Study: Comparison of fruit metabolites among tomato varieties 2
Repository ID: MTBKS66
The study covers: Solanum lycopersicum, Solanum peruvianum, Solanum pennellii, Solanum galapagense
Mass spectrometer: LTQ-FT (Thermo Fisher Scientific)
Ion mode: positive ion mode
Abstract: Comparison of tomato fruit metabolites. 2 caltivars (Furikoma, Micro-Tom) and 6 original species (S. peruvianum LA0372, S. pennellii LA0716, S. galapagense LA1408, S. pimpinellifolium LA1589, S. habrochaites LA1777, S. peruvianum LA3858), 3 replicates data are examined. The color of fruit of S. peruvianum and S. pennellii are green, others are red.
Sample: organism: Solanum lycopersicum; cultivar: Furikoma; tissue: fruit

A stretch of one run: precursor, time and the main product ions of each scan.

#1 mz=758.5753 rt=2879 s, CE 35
strong (>30%): 502.2411
medium (5-30%): 319.7133 478.4860 489.7518 496.4511 503.2502 575.3640 629.7473
weak (<5%): 422.3953 479.5440 501.1342 684.2311

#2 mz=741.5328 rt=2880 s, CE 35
strong (>30%): 599.5911 600.4716

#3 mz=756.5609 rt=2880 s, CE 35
strong (>30%): 496.5818 500.2675 601.5308 615.4526
medium (5-30%): 275.2003 313.3624 478.2516 479.2823 491.3452 494.3693 501.3684 502.2774 502.9920 518.5246 523.5900 559.4780 573.6265 574.2420 597.6791 599.1527 684.9614 695.6707 715.6264 738.4297 740.6534
weak (<5%): 253.0596 422.1921 504.3726 656.4495 712.5410 724.6719

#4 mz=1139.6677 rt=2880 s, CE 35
strong (>30%): 1081.5793 1121.5466
weak (<5%): 1010.4628

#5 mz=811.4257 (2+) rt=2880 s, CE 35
strong (>30%): 680.2418 736.9843
medium (5-30%): 666.2388 680.9509 722.8114 723.5311 736.3513 788.5389 793.8206 1066.3971 1164.4353 1165.4796 1166.4209 1222.5037
weak (<5%): 666.9039 728.5617 737.8925 1065.4712

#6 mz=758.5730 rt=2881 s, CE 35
strong (>30%): 478.3839 496.4523 501.7538 502.3607
medium (5-30%): 324.1727 325.1368 429.0184 439.4578 497.6620 500.5177 519.8847 573.6697 574.3299 575.5471 612.8881 617.6826 630.2971 697.3776 723.9153 725.9912 736.8144 740.5311 742.7178
weak (<5%): 299.3751 503.2715 722.3740

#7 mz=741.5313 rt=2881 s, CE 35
strong (>30%): 600.4490
medium (5-30%): 599.5624

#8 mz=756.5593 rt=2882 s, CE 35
strong (>30%): 496.2411 500.4683 615.4910
medium (5-30%): 435.1653 447.7877 478.5112 485.1656 501.4384 553.6964 573.9035 590.3918 599.6258 706.8514 710.4378 711.5751 725.6225 739.3171 740.7382
weak (<5%): 503.4981 594.2279 658.1672 699.5836

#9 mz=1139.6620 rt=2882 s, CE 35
strong (>30%): 1081.5453 1121.6069
weak (<5%): 1053.5288 1082.5647 1111.6549

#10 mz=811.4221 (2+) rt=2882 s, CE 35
strong (>30%): 680.3640 737.0330
medium (5-30%): 666.3992 723.1004 728.0373 736.3333 788.5325 794.0818 1066.3717 1164.4772 1165.5337 1222.4977
weak (<5%): 793.3447 801.8845 1065.3536 1166.5736

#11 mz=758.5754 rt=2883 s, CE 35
strong (>30%): 479.5143 496.4309 502.4252 629.8105
medium (5-30%): 266.8909 320.2512 478.4333 501.4160 503.7980 520.4405 532.5261 575.7253 584.9454 722.2085 740.6274
weak (<5%): 579.6900 642.6467 669.3701

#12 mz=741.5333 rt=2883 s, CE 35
strong (>30%): 599.8407 600.4743

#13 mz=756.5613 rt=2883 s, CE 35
strong (>30%): 478.3048 496.4718 500.4170 615.3684 740.5121
medium (5-30%): 252.0426 264.2632 324.1313 339.3496 418.9794 439.3907 474.2427 476.3354 487.7704 489.1783 502.3504 503.4887 517.7266 520.4459 574.9453 596.5377 599.2297 601.2784 617.0035 619.2216 628.1170 629.1253 630.1172 635.4000 638.8896 658.7319 695.7939 698.5770 710.0169 738.2122
weak (<5%): 697.9412

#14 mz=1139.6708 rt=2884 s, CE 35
strong (>30%): 1081.5842 1121.5670
weak (<5%): 1010.4904 1082.6692

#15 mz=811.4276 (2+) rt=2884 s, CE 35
strong (>30%): 680.2305 736.7739 737.4473
medium (5-30%): 666.4474 681.0079 722.8120 723.5569 788.5752 793.6351 1066.5201 1164.4565 1165.5410 1166.5000 1222.5366
weak (<5%): 728.4500 801.8577 995.5184 1065.4272 1221.5159

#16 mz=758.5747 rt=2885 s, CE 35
strong (>30%): 496.4553 502.3703 573.6089
medium (5-30%): 478.6724 495.8196 497.1548 500.5906 503.2134 520.4694 575.6389 595.8041 669.8656 735.0892 740.4193

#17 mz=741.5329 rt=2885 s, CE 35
strong (>30%): 600.4955
medium (5-30%): 599.6652

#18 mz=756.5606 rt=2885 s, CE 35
strong (>30%): 478.5627 496.2572 500.2824 615.3111
medium (5-30%): 261.2324 427.0698 479.4117 482.7303 492.6815 494.5428 502.4001 507.4230 542.2057 582.6246 594.2728 597.5439 613.4835 627.7477 628.9009 650.4296 702.2914 735.1437 736.3732 738.3978 739.4145
weak (<5%): 476.6829 545.5366 581.1163 615.9352

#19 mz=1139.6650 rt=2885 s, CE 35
strong (>30%): 1081.5620 1121.6122
weak (<5%): 1010.5426 1082.6489

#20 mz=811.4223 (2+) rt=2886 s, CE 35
strong (>30%): 680.4729 736.9288
medium (5-30%): 666.1843 679.8131 723.0328 788.4407 789.0870 793.5630 1066.5009 1164.6433 1165.5586 1222.4896
weak (<5%): 667.0076 737.8975 802.2271 995.4282 1065.4760 1166.6067

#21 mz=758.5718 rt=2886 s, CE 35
strong (>30%): 478.2914 496.3514 502.3592
medium (5-30%): 497.6684 573.4442 575.5369 616.6550 629.2432 659.6561 713.0598
weak (<5%): 419.0897 479.5020 480.6718 505.4353

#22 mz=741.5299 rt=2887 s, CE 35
strong (>30%): 600.4317
medium (5-30%): 599.4726

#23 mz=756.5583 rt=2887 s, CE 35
strong (>30%): 496.2967 500.4391 502.4459 575.4322 615.4135 738.5179
medium (5-30%): 319.1301 367.1147 474.4799 476.0970 499.1847 501.4008 518.5153 573.3851 594.4022 599.0709 609.4295 627.5215 677.4377 734.6618 735.2679 740.2355 741.0544
weak (<5%): 284.0848 468.5148 503.1252 543.4293 577.1511 601.6645

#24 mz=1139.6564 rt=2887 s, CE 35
strong (>30%): 1081.5229 1121.6066
weak (<5%): 1010.5630

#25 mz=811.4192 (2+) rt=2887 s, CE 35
strong (>30%): 680.5137 737.0981
medium (5-30%): 666.3983 679.8295 722.7722 727.9601 736.4736 788.5213 793.6639 802.1143 1065.3674 1066.4695 1164.6035 1165.5115 1166.5002 1222.5881
weak (<5%): 681.3682 723.4249 794.5369 995.3608 1223.5443

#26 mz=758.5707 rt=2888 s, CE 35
strong (>30%): 478.4431 496.2357 502.3600
medium (5-30%): 360.0811 416.2263 446.8578 496.8654 501.1869 573.4022 597.7563 617.4388 646.6941 699.8301 727.0468 740.1385
weak (<5%): 497.5261 575.6932

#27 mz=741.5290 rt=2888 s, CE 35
strong (>30%): 600.4252
medium (5-30%): 599.5518

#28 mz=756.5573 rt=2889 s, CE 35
strong (>30%): 478.2861 496.3748 559.2974 615.5099 711.7652
medium (5-30%): 303.3318 317.1024 319.1555 355.0327 384.2090 417.1216 460.6739 488.6752 500.4073 502.2014 531.7983 573.4465 575.7132 595.9661 599.4835 600.4125 618.4391 628.9226 640.4918 658.5455 696.0628 723.5069 733.3367 737.3277 740.3170 740.9495
weak (<5%): 359.4119 493.0759 527.6360

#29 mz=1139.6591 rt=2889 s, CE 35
strong (>30%): 1081.5265 1121.6110
weak (<5%): 1010.5983 1082.6761

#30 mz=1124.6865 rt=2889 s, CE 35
strong (>30%): 1065.5988 1066.6008
medium (5-30%): 994.5793 995.6084 1105.6349 1106.5924
weak (<5%): 1037.6028 1038.5806 1096.6223

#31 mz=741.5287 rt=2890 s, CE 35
strong (>30%): 600.4736
medium (5-30%): 599.5960

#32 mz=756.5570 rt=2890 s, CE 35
strong (>30%): 478.4677 479.6961 496.4137 500.5129 501.2184 502.3414 600.6499 615.2918
medium (5-30%): 317.3920 364.1783 396.8849 453.3195 454.0883 456.3253 472.1954 474.1407 476.1117 492.3181 499.2776 518.2192 529.2903 573.3953 574.8182 584.5391 608.8843 613.0927 683.4835 695.6804 712.7015 715.2156 728.5229 735.2753 738.5973 739.4210 740.6606
weak (<5%): 457.2879

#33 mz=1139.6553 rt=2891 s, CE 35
strong (>30%): 1081.5559 1121.5782
weak (<5%): 1010.6277 1111.5377

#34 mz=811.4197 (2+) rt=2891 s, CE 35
strong (>30%): 680.2095 736.7667 737.4751
medium (5-30%): 666.2026 680.9680 722.9677 788.4509 793.3947 794.0917 1065.4060 1066.5613 1164.6357 1165.5669 1166.5546 1222.5151
weak (<5%): 666.9659 727.8555 728.5698 802.1667 995.4866 1221.5956 1223.6794

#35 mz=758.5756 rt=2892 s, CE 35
strong (>30%): 502.4056
medium (5-30%): 306.3088 436.9178 478.4025 496.4617 497.3304 573.4353 575.6098 643.6245 699.2205
weak (<5%): 249.1295 495.8590

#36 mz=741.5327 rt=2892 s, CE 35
strong (>30%): 599.5576 600.4730

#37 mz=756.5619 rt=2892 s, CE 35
strong (>30%): 275.2193 500.4492 615.5220 738.0670 740.1231
medium (5-30%): 258.1122 318.2736 476.5383 478.2560 479.3379 496.5314 503.1759 504.0853 518.3409 553.7636 555.2480 559.4642 564.4489 573.6652 575.5769 576.3939 613.9628 632.1368 675.0615 687.0776 695.8062 738.6888 740.7663 741.9427
weak (<5%): 271.2254 502.3932 521.5046 599.7684

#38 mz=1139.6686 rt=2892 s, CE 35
strong (>30%): 1081.5342 1121.5717
weak (<5%): 1010.5366 1082.6631

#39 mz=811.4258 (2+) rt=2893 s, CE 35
strong (>30%): 680.2433 736.7512 737.4772
medium (5-30%): 666.2192 666.9332 680.9809 722.9541 727.8316 788.5023 794.0380 1066.4707 1164.6320 1165.5323 1166.5106 1222.5579
weak (<5%): 308.1432 802.1723 995.4608 1065.4418 1223.5804

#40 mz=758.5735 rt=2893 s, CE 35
strong (>30%): 478.3006 496.3608 502.2623 608.4289
medium (5-30%): 281.3105 319.1051 341.1176 365.2180 446.0490 457.3127 476.8965 479.4934 497.4917 509.1448 537.2549 573.5924 574.3382 575.5085 617.7603 645.3859 740.0410
weak (<5%): 504.9697
